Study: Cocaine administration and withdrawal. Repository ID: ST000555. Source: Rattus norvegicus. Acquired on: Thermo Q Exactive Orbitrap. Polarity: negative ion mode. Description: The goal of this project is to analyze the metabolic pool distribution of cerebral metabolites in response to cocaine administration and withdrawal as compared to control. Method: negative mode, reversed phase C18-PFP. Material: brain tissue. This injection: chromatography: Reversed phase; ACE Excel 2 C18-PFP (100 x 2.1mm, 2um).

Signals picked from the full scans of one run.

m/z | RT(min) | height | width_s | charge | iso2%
341.3 | 5.87 | 1.1e4 | 4 | - | -
205.1 | 5.87 | 9.7e3 | 2 | - | -
373.4 | 5.87 | 8.8e3 | 3 | - | -
939.1 | 5.87 | 8.5e3 | 3 | - | -
984.1 | 5.87 | 8.2e3 | 3 | - | -
956.4 | 5.87 | 7.6e3 | 6 | - | -
159.0 | 5.87 | 7.2e3 | 11 | - | -
970.8 | 5.87 | 6.5e3 | 3 | - | -
657.9 | 5.87 | 2.6e4 | 20 | - | -
687.0 | 5.87 | 1.7e4 | 3 | - | -
673.3 | 5.87 | 1.6e4 | 7 | - | -
185.0 | 5.87 | 1.3e4 | 15 | - | -
954.8 | 5.87 | 1.3e4 | 6 | - | -
167.0 | 5.87 | 1.1e4 | 5 | - | -
676.6 | 5.87 | 1.1e4 | 9 | - | -
847.3 | 5.87 | 1.1e4 | 3 | 1 | -
920.2 | 5.87 | 1.0e4 | 7 | - | -
867.1 | 5.87 | 9.5e3 | 2 | - | -
667.4 | 5.87 | 9.1e3 | 9 | - | -
967.5 | 5.87 | 9.0e3 | 9 | - | -
563.6 | 5.87 | 8.5e3 | 2 | - | -
995.6 | 5.87 | 8.4e3 | 3 | - | -
827.3 | 5.87 | 8.2e3 | 6 | - | -
879.3 | 5.87 | 8.1e3 | 9 | 1 | -
961.6 | 5.87 | 7.9e3 | 7 | - | -
824.6 | 5.87 | 6.6e3 | 7 | - | -
920.8 | 5.87 | 6.4e3 | 3 | - | -
593.3 | 5.87 | 5.7e3 | 4 | - | -
659.1 | 5.88 | 2.6e4 | 3 | - | -
864.5 | 5.88 | 1.4e4 | 12 | - | -
796.1 | 5.88 | 1.1e4 | 6 | - | -
952.2 | 5.88 | 1.0e4 | 11 | - | -
713.5 | 5.88 | 9.3e3 | 8 | - | -
975.5 | 5.88 | 7.8e3 | 4 | - | -
766.6 | 5.88 | 7.6e3 | 9 | - | -
189.0 | 5.88 | 7.0e3 | 16 | - | -
631.5 | 5.89 | 1.5e4 | 5 | - | -
896.2 | 5.89 | 1.3e4 | 9 | - | -
685.7 | 5.89 | 1.3e4 | 6 | - | -
810.7 | 5.89 | 1.1e4 | 2 | - | -
846.5 | 5.89 | 1.1e4 | 9 | - | -
856.5 | 5.89 | 1.1e4 | 5 | 1 | -
711.7 | 5.89 | 9.8e3 | 4 | - | -
839.9 | 5.89 | 9.5e3 | 4 | 1 | -
880.6 | 5.89 | 9.1e3 | 4 | - | -
957.2 | 5.89 | 8.2e3 | 5 | - | -
974.6 | 5.89 | 7.1e3 | 4 | - | -
228.4 | 5.89 | 6.7e3 | 3 | - | -
555.7 | 5.89 | 6.7e3 | 3 | - | -
613.4 | 5.89 | 6.2e3 | 9 | - | -
932.3 | 5.89 | 2.0e4 | 7 | 1 | -
977.6 | 5.89 | 1.3e4 | 2 | - | -
913.5 | 5.89 | 1.3e4 | 11 | - | -
972.4 | 5.89 | 1.2e4 | 9 | - | -
780.4 | 5.89 | 1.1e4 | 5 | - | -
199.1 | 5.89 | 1.1e4 | 16 | - | -
356.3 | 5.89 | 1.0e4 | 3 | - | -
928.4 | 5.89 | 1.0e4 | 4 | - | -
794.6 | 5.89 | 8.4e3 | 6 | - | -
727.5 | 5.89 | 8.4e3 | 3 | - | -
747.8 | 5.89 | 7.7e3 | 2 | - | -
678.7 | 5.89 | 7.4e3 | 4 | - | -
681.6 | 5.89 | 7.1e3 | 2 | - | -
798.4 | 5.89 | 5.7e3 | 4 | - | -
790.6 | 5.90 | 3.5e4 | 7 | - | -
901.2 | 5.90 | 2.9e4 | 5 | - | -
833.7 | 5.90 | 2.7e4 | 13 | - | -
632.0 | 5.90 | 2.4e4 | 3 | - | -
958.9 | 5.90 | 2.1e4 | 8 | - | -
788.6 | 5.90 | 1.4e4 | 6 | - | -
938.3 | 5.90 | 1.3e4 | 7 | - | -
898.6 | 5.90 | 1.2e4 | 5 | - | -
995.1 | 5.90 | 1.0e4 | 9 | - | -
683.0 | 5.90 | 9.1e3 | 9 | - | -
372.2 | 5.90 | 8.0e3 | 6 | - | -
383.4 | 5.90 | 7.7e3 | 4 | - | -
671.5 | 5.90 | 7.2e3 | 4 | - | -
669.6 | 5.90 | 5.9e3 | 6 | - | -
552.8 | 5.90 | 5.7e3 | 7 | - | -
356.9 | 5.91 | 3.9e4 | 4 | 1 | -
400.5 | 5.91 | 3.6e4 | 4 | - | -
896.8 | 5.91 | 2.1e4 | 7 | - | -
882.6 | 5.91 | 1.7e4 | 7 | - | -
173.0 | 5.91 | 1.1e4 | 10 | - | -
519.5 | 5.91 | 9.9e3 | 12 | - | -
695.1 | 5.91 | 9.7e3 | 6 | - | -
829.8 | 5.91 | 9.3e3 | 5 | - | -
852.4 | 5.91 | 9.1e3 | 8 | - | -
864.8 | 5.91 | 8.7e3 | 4 | - | -
813.9 | 5.91 | 8.6e3 | 8 | - | -
710.6 | 5.91 | 8.1e3 | 5 | - | -
923.2 | 5.91 | 8.1e3 | 7 | - | -
467.4 | 5.91 | 8.0e3 | 6 | - | -
599.2 | 5.91 | 7.6e3 | 4 | - | -
145.0 | 5.91 | 7.4e3 | 18 | - | -
772.4 | 5.91 | 7.0e3 | 6 | - | -
665.0 | 5.91 | 6.4e3 | 2 | - | -
611.2 | 5.91 | 6.1e3 | 12 | - | -
724.6 | 5.91 | 5.9e3 | 4 | - | -
373.0 | 5.91 | 5.8e3 | 3 | - | -
354.3 | 5.91 | 5.7e3 | 5 | - | -
517.5 | 5.92 | 3.1e4 | 14 | - | -
326.6 | 5.92 | 2.2e4 | 8 | - | -
607.0 | 5.92 | 1.5e4 | 5 | - | -
805.9 | 5.92 | 1.1e4 | 10 | - | -
967.9 | 5.92 | 1.0e4 | 3 | 1 | -
699.5 | 5.92 | 9.5e3 | 10 | - | -
466.3 | 5.92 | 9.3e3 | 3 | - | -
937.9 | 5.92 | 9.2e3 | 5 | - | -
399.5 | 5.92 | 9.0e3 | 4 | - | -
809.5 | 5.92 | 8.8e3 | 4 | - | -
620.1 | 5.92 | 8.2e3 | 4 | - | -
683.4 | 5.92 | 7.7e3 | 2 | - | -
531.5 | 5.92 | 6.7e3 | 3 | - | -
228.7 | 5.92 | 6.1e3 | 3 | - | -
368.4 | 5.92 | 3.6e4 | 5 | 1 | -
582.1 | 5.92 | 3.4e4 | 3 | 1 | -
595.6 | 5.92 | 3.3e4 | 2 | - | -
632.6 | 5.92 | 3.1e4 | 9 | - | -
628.4 | 5.92 | 2.6e4 | 14 | 1 | -
376.9 | 5.92 | 2.3e4 | 4 | - | -
719.6 | 5.92 | 1.8e4 | 12 | - | -
400.1 | 5.92 | 1.3e4 | 4 | - | -
607.9 | 5.92 | 1.2e4 | 11 | - | -
728.7 | 5.92 | 1.2e4 | 9 | - | -
996.1 | 5.92 | 1.2e4 | 3 | - | -
603.8 | 5.92 | 1.2e4 | 2 | - | -
960.2 | 5.92 | 1.1e4 | 4 | - | -
687.8 | 5.92 | 1.1e4 | 7 | - | -
992.4 | 5.92 | 9.8e3 | 3 | - | -
692.8 | 5.92 | 9.3e3 | 3 | - | -
969.6 | 5.92 | 9.3e3 | 3 | - | -
507.5 | 5.92 | 8.6e3 | 6 | - | -
934.5 | 5.92 | 8.4e3 | 5 | - | -
636.6 | 5.92 | 8.1e3 | 4 | - | -
697.4 | 5.92 | 6.9e3 | 5 | - | -
461.4 | 5.92 | 6.7e3 | 4 | - | -
786.9 | 5.92 | 5.7e3 | 5 | - | -
661.7 | 5.93 | 3.6e4 | 7 | - | -
656.0 | 5.93 | 3.0e4 | 3 | - | -
596.1 | 5.93 | 2.4e4 | 4 | - | -
409.3 | 5.93 | 2.0e4 | 4 | - | -
943.1 | 5.93 | 1.9e4 | 2 | - | -
903.8 | 5.93 | 1.8e4 | 2 | - | -
673.7 | 5.93 | 1.8e4 | 6 | - | -
831.0 | 5.93 | 1.4e4 | 3 | - | -
935.7 | 5.93 | 1.1e4 | 6 | - | -
981.9 | 5.93 | 1.0e4 | 8 | - | -
665.9 | 5.93 | 9.7e3 | 4 | - | -
703.4 | 5.93 | 9.5e3 | 5 | - | -
725.8 | 5.93 | 8.0e3 | 4 | - | -
654.6 | 5.93 | 7.2e3 | 4 | - | -
612.2 | 5.93 | 7.2e3 | 3 | - | -
921.5 | 5.93 | 6.9e3 | 5 | - | -
881.5 | 5.93 | 6.2e3 | 4 | - | -
994.5 | 5.93 | 5.8e3 | 2 | - | -
630.9 | 5.94 | 2.7e4 | 15 | - | -
931.5 | 5.94 | 2.0e4 | 2 | - | -
810.5 | 5.94 | 1.9e4 | 4 | 1 | -
819.8 | 5.94 | 1.9e4 | 2 | - | -
834.7 | 5.94 | 1.9e4 | 6 | - | -
241.2 | 5.94 | 1.8e4 | 5 | - | -
882.0 | 5.94 | 1.4e4 | 4 | - | -
398.3 | 5.94 | 1.4e4 | 2 | - | -
684.8 | 5.94 | 1.4e4 | 5 | - | -
650.9 | 5.94 | 1.2e4 | 3 | - | -
919.5 | 5.94 | 1.2e4 | 3 | - | -
963.1 | 5.94 | 1.2e4 | 2 | - | -
955.8 | 5.94 | 1.2e4 | 6 | - | -
722.8 | 5.94 | 1.1e4 | 3 | - | -
709.6 | 5.94 | 1.1e4 | 5 | - | -
382.3 | 5.94 | 1.0e4 | 4 | - | -
405.4 | 5.94 | 9.9e3 | 7 | - | -
601.4 | 5.94 | 9.6e3 | 8 | - | -
849.9 | 5.94 | 7.9e3 | 5 | - | -
594.8 | 5.94 | 7.6e3 | 6 | - | -
653.5 | 5.94 | 7.3e3 | 7 | - | -
797.6 | 5.94 | 6.8e3 | 5 | - | -
433.9 | 5.94 | 6.6e3 | 2 | - | -
805.0 | 5.94 | 6.4e3 | 6 | - | -
823.1 | 5.94 | 6.3e3 | 2 | - | -
613.2 | 5.94 | 5.8e3 | 2 | - | -
789.5 | 5.95 | 3.0e4 | 5 | - | -
550.6 | 5.95 | 2.3e4 | 6 | 1 | -
309.2 | 5.95 | 2.1e4 | 2 | - | -
791.7 | 5.95 | 1.6e4 | 9 | - | -
639.5 | 5.95 | 1.5e4 | 2 | 1 | -
578.0 | 5.95 | 1.3e4 | 3 | - | -
933.2 | 5.95 | 1.3e4 | 4 | 1 | -
926.7 | 5.95 | 1.1e4 | 3 | - | -
741.8 | 5.95 | 1.1e4 | 3 | - | -
826.4 | 5.95 | 1.0e4 | 7 | - | -
476.5 | 5.95 | 9.8e3 | 4 | - | -
704.7 | 5.95 | 8.4e3 | 5 | - | -
608.7 | 5.95 | 8.3e3 | 5 | - | -
591.7 | 5.95 | 8.2e3 | 5 | - | -
679.2 | 5.95 | 7.7e3 | 3 | - | -
242.4 | 5.95 | 5.8e3 | 8 | - | -
623.6 | 5.95 | 5.8e3 | 5 | - | -
718.6 | 5.95 | 3.7e4 | 8 | - | -
